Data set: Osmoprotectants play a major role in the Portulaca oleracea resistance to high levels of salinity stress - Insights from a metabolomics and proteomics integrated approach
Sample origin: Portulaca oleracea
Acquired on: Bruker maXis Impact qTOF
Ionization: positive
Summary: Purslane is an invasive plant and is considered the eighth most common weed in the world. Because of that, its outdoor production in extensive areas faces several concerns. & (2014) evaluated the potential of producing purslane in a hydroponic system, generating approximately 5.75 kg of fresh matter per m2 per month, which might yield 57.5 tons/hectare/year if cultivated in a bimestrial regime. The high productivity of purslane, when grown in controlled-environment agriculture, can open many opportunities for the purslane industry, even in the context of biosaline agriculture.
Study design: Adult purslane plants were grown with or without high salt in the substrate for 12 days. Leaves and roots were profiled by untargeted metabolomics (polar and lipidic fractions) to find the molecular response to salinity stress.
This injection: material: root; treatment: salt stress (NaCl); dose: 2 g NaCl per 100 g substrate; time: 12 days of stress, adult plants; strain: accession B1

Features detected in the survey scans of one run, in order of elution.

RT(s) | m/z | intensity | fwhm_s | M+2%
879 | 700.6 | 1.5e3 | 14 | -
879 | 344.2 | 9.2e2 | 5 | -
879 | 897.7 | 8.6e2 | 9 | -
879 | 327.2 | 1.3e3 | 2 | -
879 | 369.4 | 1.0e3 | 4 | -
879 | 855.3 | 8.0e2 | 3 | -
880 | 438.4 | 8.0e2 | 12 | -
881 | 777.9 | 8.6e2 | 4 | -
881 | 327.2 | 1.6e3 | 3 | -
882 | 700.6 | 1.7e3 | 11 | -
882 | 536.4 | 8.2e2 | 27 | -
882 | 720.2 | 1.0e3 | 9 | -
883 | 857.7 | 8.6e2 | 11 | -
883 | 654.3 | 8.0e2 | 11 | -
883 | 868.1 | 8.3e2 | 8 | -
885 | 301.1 | 1.4e3 | 14 | -
885 | 894.8 | 1.0e3 | 6 | -
885 | 362.9 | 1.2e3 | 2 | -
885 | 1012.7 | 1.1e3 | 6 | -
886 | 717.6 | 1.7e3 | 25 | -
886 | 293.2 | 1.3e3 | 20 | -
886 | 327.2 | 1.1e3 | 2 | -
886 | 549.4 | 1.2e3 | 169 | -
886 | 836.3 | 9.6e2 | 5 | -
887 | 361.0 | 1.2e3 | 18 | -
887 | 758.9 | 1.2e3 | 18 | -
887 | 339.3 | 1.0e3 | 20 | -
887 | 855.6 | 9.5e2 | 8 | -
887 | 290.2 | 8.3e2 | 6 | -
887 | 797.6 | 8.2e2 | 14 | -
887 | 897.1 | 8.0e2 | 15 | -
888 | 398.4 | 1.8e3 | 30 | -
888 | 313.1 | 8.4e2 | 8 | -
888 | 362.9 | 1.4e3 | 10 | -
888 | 505.9 | 8.0e2 | 4 | -
889 | 700.6 | 2.3e3 | 12 | -
889 | 353.3 | 9.2e2 | 5 | -
889 | 681.2 | 9.0e2 | 5 | -
889 | 307.2 | 2.1e3 | 7 | -
889 | 984.2 | 1.1e3 | 9 | -
891 | 778.2 | 8.6e2 | 4 | -
891 | 430.9 | 8.3e2 | 5 | -
892 | 285.0 | 1.5e3 | 17 | -
893 | 307.2 | 1.9e3 | 3 | -
893 | 816.9 | 1.1e3 | 11 | -
893 | 839.1 | 1.0e3 | 17 | -
893 | 550.6 | 9.5e2 | 17 | -
893 | 378.9 | 8.6e2 | 2 | -
894 | 289.2 | 2.4e3 | 57 | -
894 | 482.4 | 8.1e2 | 5 | -
894 | 700.8 | 1.3e3 | 15 | -
894 | 722.5 | 8.5e2 | 6 | -
894 | 693.5 | 8.4e2 | 7 | -
894 | 868.1 | 8.1e2 | 4 | -
895 | 294.9 | 2.3e3 | 14 | -
895 | 781.1 | 9.8e2 | 12 | -
895 | 661.8 | 9.8e2 | 3 | -
895 | 925.7 | 9.3e2 | 11 | -
895 | 327.2 | 1.3e3 | 8 | -
896 | 307.2 | 2.0e3 | 7 | -
896 | 360.3 | 9.3e2 | 3 | -
896 | 491.8 | 9.7e2 | 6 | -
897 | 751.5 | 8.6e2 | 6 | -
897 | 344.2 | 8.0e2 | 14 | -
897 | 367.1 | 8.7e2 | 26 | -
897 | 388.1 | 8.0e2 | 7 | -
898 | 285.0 | 1.3e3 | 13 | -
898 | 424.9 | 1.1e3 | 33 | -
898 | 461.4 | 1.1e3 | 44 | -
898 | 810.1 | 1.0e3 | 8 | -
898 | 301.1 | 9.5e2 | 3 | -
898 | 719.9 | 8.0e2 | 9 | -
899 | 293.2 | 1.0e3 | 12 | -
899 | 867.6 | 8.0e2 | 8 | -
899 | 868.1 | 8.4e2 | 10 | -
900 | 578.6 | 8.7e2 | 7 | -
900 | 360.3 | 8.0e2 | 3 | -
900 | 327.2 | 1.3e3 | 3 | -
901 | 339.3 | 1.3e3 | 31 | -
901 | 461.4 | 1.1e3 | 44 | -
902 | 838.6 | 9.0e2 | 8 | -
902 | 778.2 | 8.6e2 | 11 | -
902 | 489.8 | 8.1e2 | 4 | -
903 | 327.2 | 1.7e3 | 3 | -
903 | 897.7 | 9.0e2 | 8 | -
903 | 362.9 | 9.2e2 | 6 | -
904 | 865.7 | 8.8e2 | 17 | -
905 | 844.7 | 1.3e3 | 20 | -
905 | 758.9 | 1.1e3 | 9 | -
905 | 438.4 | 1.0e3 | 5 | -
905 | 301.0 | 9.2e2 | 7 | -
905 | 1042.2 | 9.1e2 | 3 | -
905 | 308.2 | 8.3e2 | 6 | -
905 | 809.6 | 8.2e2 | 12 | -
906 | 294.9 | 2.3e3 | 3 | -
906 | 307.2 | 2.2e3 | 10 | -
906 | 700.7 | 1.1e3 | 2 | -
906 | 680.5 | 8.3e2 | 2 | -
906 | 845.7 | 1.1e3 | 7 | -
906 | 780.6 | 8.6e2 | 9 | -
907 | 327.2 | 1.1e3 | 11 | -
907 | 781.1 | 8.3e2 | 8 | -
908 | 397.4 | 2.1e3 | 3 | -
908 | 430.9 | 8.9e2 | 14 | -
908 | 984.2 | 8.2e2 | 11 | -
909 | 362.9 | 1.1e3 | 3 | -
909 | 836.3 | 9.5e2 | 12 | -
909 | 458.3 | 8.6e2 | 5 | -
910 | 838.6 | 8.3e2 | 6 | -
910 | 301.1 | 1.3e3 | 7 | -
912 | 293.2 | 1.1e3 | 17 | -
912 | 797.6 | 8.2e2 | 6 | -
912 | 285.0 | 1.7e3 | 25 | -
912 | 362.9 | 9.5e2 | 3 | -
912 | 720.2 | 9.3e2 | 9 | -
913 | 294.9 | 2.3e3 | 13 | -
913 | 700.6 | 1.2e3 | 11 | -
913 | 307.2 | 2.3e3 | 11 | -
914 | 327.2 | 1.2e3 | 3 | -
914 | 301.1 | 9.0e2 | 7 | -
914 | 1012.7 | 8.7e2 | 3 | -
914 | 470.3 | 8.5e2 | 15 | -
915 | 875.7 | 2.2e3 | 3 | -
915 | 397.4 | 2.2e3 | 9 | -
915 | 409.4 | 1.5e3 | 9 | -
915 | 739.5 | 9.5e2 | 14 | -
915 | 897.1 | 8.6e2 | 6 | -
915 | 297.2 | 9.6e2 | 6 | -
915 | 984.2 | 8.5e2 | 3 | -
916 | 703.6 | 2.3e3 | 14 | -
916 | 410.4 | 1.1e3 | 15 | -
916 | 839.1 | 9.6e2 | 6 | -
916 | 781.0 | 1.2e3 | 7 | -
917 | 409.4 | 2.5e3 | 6 | -
917 | 344.2 | 1.2e3 | 7 | -
917 | 778.2 | 1.0e3 | 9 | -
917 | 706.7 | 9.7e2 | 2 | -
917 | 693.5 | 9.3e2 | 7 | -
918 | 687.6 | 2.0e3 | 13 | -
918 | 897.8 | 1.7e3 | 5 | -
918 | 327.2 | 1.3e3 | 3 | -
918 | 681.5 | 1.0e3 | 53 | -
918 | 430.9 | 9.8e2 | 6 | -
918 | 378.9 | 8.8e2 | 15 | -
918 | 838.6 | 8.4e2 | 4 | -
918 | 362.9 | 1.2e3 | 8 | -
918 | 955.2 | 8.0e2 | 7 | -
919 | 896.7 | 1.1e3 | 26 | -
920 | 327.2 | 1.2e3 | 5 | -
920 | 867.6 | 9.6e2 | 21 | -
920 | 441.3 | 9.6e2 | 51 | -
920 | 751.5 | 9.0e2 | 3 | -
920 | 768.7 | 8.3e2 | 12 | -
920 | 810.1 | 8.8e2 | 3 | -
921 | 925.7 | 9.5e2 | 8 | -
921 | 505.9 | 1.1e3 | 36 | -
922 | 294.9 | 2.0e3 | 2 | -
922 | 471.8 | 1.1e3 | 5 | -
922 | 327.2 | 1.7e3 | 5 | -
922 | 293.2 | 1.4e3 | 10 | -
922 | 816.9 | 1.2e3 | 5 | -
922 | 513.8 | 8.8e2 | 3 | -
923 | 722.5 | 1.1e3 | 22 | -
923 | 806.7 | 9.1e2 | 25 | -
924 | 294.9 | 2.3e3 | 2 | -
924 | 307.2 | 2.0e3 | 2 | -
924 | 522.6 | 8.3e2 | 7 | -
924 | 344.2 | 9.6e2 | 8 | -
924 | 301.1 | 9.0e2 | 11 | -
925 | 623.1 | 9.4e2 | 8 | -
925 | 739.5 | 9.4e2 | 7 | -
925 | 815.7 | 9.7e2 | 22 | -
926 | 682.6 | 1.5e3 | 15 | -
926 | 794.7 | 1.3e3 | 49 | -
926 | 838.6 | 8.7e2 | 15 | -
927 | 901.7 | 2.3e3 | 11 | -
927 | 868.1 | 8.0e2 | 19 | -
927 | 301.1 | 1.0e3 | 12 | -
927 | 361.0 | 9.7e2 | 44 | -
927 | 853.7 | 8.5e2 | 12 | -
928 | 397.4 | 1.1e3 | 3 | -
928 | 356.9 | 1.3e3 | 23 | -
929 | 362.9 | 1.2e3 | 10 | -
929 | 550.6 | 9.1e2 | 4 | -
929 | 797.6 | 9.0e2 | 16 | -
929 | 719.8 | 1.1e3 | 22 | -
929 | 700.7 | 8.8e2 | 6 | -
929 | 797.9 | 8.4e2 | 7 | -
930 | 293.2 | 1.3e3 | 22 | -
930 | 430.9 | 9.1e2 | 15 | -
930 | 535.5 | 8.2e2 | 7 | -
930 | 781.1 | 8.0e2 | 5 | -
931 | 795.7 | 1.1e3 | 27 | -
931 | 482.4 | 8.9e2 | 8 | -
931 | 778.2 | 8.2e2 | 15 | -
931 | 424.9 | 1.0e3 | 23 | -
931 | 438.4 | 8.5e2 | 9 | -
932 | 756.7 | 1.1e3 | 12 | -
932 | 470.3 | 8.9e2 | 10 | -
932 | 362.9 | 1.3e3 | 7 | -
932 | 353.3 | 8.0e2 | 11 | -
933 | 461.4 | 1.3e3 | 83 | -
933 | 832.7 | 1.3e3 | 14 | -
933 | 700.8 | 1.0e3 | 4 | -
933 | 397.4 | 1.4e3 | 3 | -
933 | 327.2 | 1.3e3 | 6 | -
933 | 681.5 | 9.0e2 | 5 | -
934 | 859.8 | 1.0e3 | 9 | -
934 | 664.5 | 9.9e2 | 69 | -
935 | 839.1 | 9.6e2 | 9 | -
935 | 297.2 | 8.2e2 | 13 | -
935 | 913.7 | 8.3e2 | 4 | -
936 | 327.0 | 9.9e2 | 13 | -
936 | 722.5 | 8.4e2 | 13 | -
936 | 369.4 | 1.3e3 | 58 | -
937 | 397.4 | 1.0e3 | 5 | -
937 | 858.8 | 1.4e3 | 14 | -
937 | 856.0 | 8.5e2 | 15 | -
938 | 739.5 | 1.2e3 | 11 | -
938 | 535.5 | 8.4e2 | 3 | -
938 | 378.9 | 8.0e2 | 4 | -
938 | 294.9 | 2.3e3 | 9 | -
939 | 768.7 | 9.0e2 | 5 | -
939 | 778.2 | 8.4e2 | 6 | -
939 | 327.2 | 1.3e3 | 6 | -
940 | 700.8 | 9.0e2 | 15 | -
940 | 301.1 | 8.9e2 | 6 | -
940 | 815.7 | 8.6e2 | 11 | -
941 | 782.7 | 1.3e3 | 44 | -
941 | 838.6 | 9.3e2 | 3 | -
941 | 778.6 | 8.0e2 | 8 | -
942 | 926.2 | 8.7e2 | 4 | -
942 | 307.2 | 1.5e3 | 2 | -
942 | 367.1 | 1.2e3 | 164 | -
942 | 983.7 | 9.0e2 | 16 | -
943 | 820.7 | 2.0e3 | 23 | -
943 | 897.8 | 1.2e3 | 6 | -
944 | 1013.2 | 8.4e2 | 3 | -
944 | 362.9 | 1.2e3 | 10 | -
944 | 550.6 | 8.6e2 | 6 | -
945 | 896.8 | 1.7e3 | 11 | -
945 | 841.7 | 1.5e3 | 17 | -
945 | 522.6 | 8.7e2 | 11 | -
945 | 898.8 | 8.6e2 | 6 | -
945 | 821.7 | 1.3e3 | 29 | -
945 | 901.7 | 8.7e2 | 8 | -
945 | 479.2 | 8.7e2 | 4 | -
946 | 294.9 | 2.2e3 | 2 | -
946 | 825.7 | 9.1e2 | 18 | -
946 | 759.2 | 1.1e3 | 107 | -
946 | 867.6 | 9.2e2 | 14 | -
946 | 662.1 | 8.8e2 | 6 | -
947 | 783.7 | 1.0e3 | 19 | -
947 | 780.6 | 9.6e2 | 35 | -
947 | 868.7 | 8.7e2 | 4 | -
947 | 739.9 | 8.6e2 | 8 | -
948 | 301.1 | 1.2e3 | 8 | -
948 | 1100.3 | 9.3e2 | 3 | -
949 | 896.8 | 2.0e3 | 5 | -
949 | 457.3 | 2.4e3 | 40 | -
949 | 339.3 | 1.3e3 | 66 | -
949 | 739.2 | 1.2e3 | 5 | -
949 | 327.2 | 1.1e3 | 5 | -
950 | 855.6 | 9.7e2 | 23 | -
951 | 470.3 | 9.6e2 | 9 | -
951 | 1042.2 | 9.3e2 | 3 | -
951 | 739.5 | 8.6e2 | 9 | -
951 | 803.7 | 8.4e2 | 12 | -
951 | 681.2 | 8.2e2 | 3 | -
952 | 307.2 | 2.1e3 | 3 | -
952 | 816.7 | 9.6e2 | 9 | -
952 | 491.8 | 8.5e2 | 27 | -
952 | 955.2 | 9.4e2 | 21 | -
952 | 468.4 | 8.7e2 | 5 | -
953 | 810.1 | 9.2e2 | 11 | -
953 | 700.8 | 8.0e2 | 4 | -
954 | 471.8 | 1.9e3 | 4 | -
954 | 308.2 | 9.8e2 | 8 | -
954 | 868.1 | 8.7e2 | 10 | -
954 | 378.9 | 8.4e2 | 37 | -
954 | 535.5 | 1.0e3 | 9 | -
954 | 884.8 | 9.6e2 | 11 | -
955 | 297.2 | 8.4e2 | 13 | -
955 | 923.0 | 1.1e3 | 22 | -
955 | 838.6 | 9.9e2 | 53 | -
955 | 836.3 | 8.0e2 | 11 | -
956 | 809.7 | 1.1e3 | 42 | -
956 | 327.2 | 1.1e3 | 9 | -
956 | 550.6 | 8.2e2 | 9 | -
956 | 441.3 | 1.2e3 | 18 | -
956 | 362.9 | 1.2e3 | 9 | -
956 | 925.7 | 8.2e2 | 19 | -
957 | 307.1 | 1.8e3 | 2 | -
957 | 372.3 | 1.5e3 | 63 | -
957 | 344.2 | 8.2e2 | 10 | -
957 | 313.2 | 8.2e2 | 7 | -
957 | 368.4 | 8.0e2 | 4 | -
958 | 758.9 | 1.1e3 | 55 | -
958 | 430.9 | 9.5e2 | 19 | -
958 | 491.8 | 8.2e2 | 10 | -
959 | 362.9 | 1.2e3 | 13 | -
959 | 301.1 | 1.0e3 | 6 | -
959 | 458.3 | 8.5e2 | 11 | -
961 | 522.6 | 1.1e3 | 20 | -
961 | 816.9 | 8.7e2 | 12 | -
961 | 830.7 | 8.2e2 | 12 | -
961 | 797.2 | 1.0e3 | 5 | -
961 | 700.5 | 8.0e2 | 3 | -
962 | 851.7 | 2.2e3 | 12 | -
962 | 778.2 | 8.2e2 | 9 | -
962 | 327.2 | 1.3e3 | 7 | -
962 | 424.9 | 9.1e2 | 19 | -
962 | 875.7 | 8.9e2 | 3 | -
962 | 739.5 | 8.8e2 | 10 | -
963 | 882.7 | 1.3e3 | 13 | -
963 | 482.4 | 9.8e2 | 34 | -
963 | 417.3 | 8.7e2 | 3 | -
964 | 852.7 | 1.9e3 | 12 | -
964 | 771.6 | 1.7e3 | 12 | -
964 | 623.0 | 8.6e2 | 4 | -
964 | 787.6 | 2.5e3 | 11 | -
965 | 808.7 | 1.7e3 | 34 | -
965 | 901.6 | 1.1e3 | 10 | -
965 | 681.5 | 9.7e2 | 29 | -
965 | 875.0 | 8.6e2 | 4 | -
965 | 438.4 | 8.1e2 | 8 | -
965 | 720.2 | 1.3e3 | 19 | -
966 | 885.7 | 1.2e3 | 13 | -
966 | 875.8 | 1.0e3 | 7 | -
966 | 430.2 | 9.9e2 | 22 | -
966 | 926.2 | 9.8e2 | 34 | -
967 | 722.5 | 8.1e2 | 13 | -
967 | 772.6 | 8.4e2 | 10 | -
967 | 778.2 | 8.1e2 | 4 | -
968 | 355.0 | 8.4e2 | 11 | -
969 | 848.8 | 1.6e3 | 13 | -
969 | 424.9 | 9.0e2 | 8 | -
969 | 703.6 | 8.9e2 | 5 | -
969 | 902.6 | 8.8e2 | 7 | -
969 | 369.3 | 1.3e3 | 8 | -
969 | 293.2 | 1.3e3 | 28 | -
969 | 751.5 | 1.1e3 | 15 | -
969 | 327.2 | 1.1e3 | 7 | -
969 | 681.5 | 1.1e3 | 3 | -
970 | 896.7 | 1.2e3 | 7 | -
970 | 809.7 | 1.3e3 | 31 | -
970 | 301.1 | 9.9e2 | 17 | -
971 | 829.7 | 1.1e3 | 43 | -
971 | 797.6 | 9.2e2 | 12 | -
971 | 875.8 | 1.0e3 | 5 | -
972 | 362.9 | 1.4e3 | 9 | -
972 | 470.3 | 8.9e2 | 4 | -
972 | 781.1 | 8.1e2 | 17 | -
972 | 683.7 | 8.1e2 | 7 | -
973 | 682.7 | 1.0e3 | 13 | -
973 | 720.2 | 9.7e2 | 5 | -
973 | 739.5 | 8.4e2 | 6 | -
973 | 955.2 | 8.4e2 | 8 | -
974 | 369.3 | 1.2e3 | 3 | -
974 | 703.6 | 9.4e2 | 7 | -
974 | 923.0 | 8.4e2 | 3 | -
974 | 301.1 | 1.2e3 | 11 | -
974 | 836.7 | 9.3e2 | 8 | -
974 | 778.2 | 8.4e2 | 10 | -
975 | 984.2 | 9.4e2 | 17 | -
975 | 700.8 | 8.9e2 | 11 | -
975 | 855.7 | 1.5e3 | 10 | -
976 | 294.9 | 2.5e3 | 36 | -
976 | 680.5 | 8.0e2 | 4 | -
976 | 563.6 | 8.7e2 | 23 | -
976 | 836.8 | 8.2e2 | 13 | -
976 | 299.3 | 8.0e2 | 3 | -
977 | 855.7 | 1.5e3 | 8 | -
977 | 923.0 | 1.4e3 | 12 | -
977 | 369.3 | 1.3e3 | 3 | -
977 | 839.7 | 1.0e3 | 13 | -
978 | 307.2 | 2.1e3 | 6 | -
978 | 874.9 | 8.8e2 | 3 | -
978 | 719.9 | 8.6e2 | 13 | -
978 | 327.2 | 1.2e3 | 2 | -
979 | 834.8 | 2.3e3 | 16 | -
979 | 438.4 | 8.2e2 | 5 | -
980 | 369.3 | 1.2e3 | 4 | -
980 | 345.1 | 1.5e3 | 29 | -
980 | 797.7 | 1.3e3 | 29 | -
980 | 856.7 | 9.4e2 | 16 | -
981 | 430.9 | 1.1e3 | 8 | -
982 | 817.7 | 1.2e3 | 17 | -
982 | 356.9 | 1.0e3 | 33 | -
983 | 796.7 | 2.3e3 | 34 | -
983 | 926.2 | 8.6e2 | 9 | -
984 | 307.2 | 2.2e3 | 9 | -
984 | 954.7 | 9.8e2 | 12 | -
985 | 362.9 | 1.3e3 | 27 | -
985 | 327.2 | 1.3e3 | 7 | -
985 | 700.8 | 1.0e3 | 7 | -
985 | 308.2 | 8.4e2 | 10 | -
985 | 758.5 | 8.2e2 | 3 | -
985 | 722.5 | 1.2e3 | 4 | -
985 | 839.1 | 1.1e3 | 39 | -
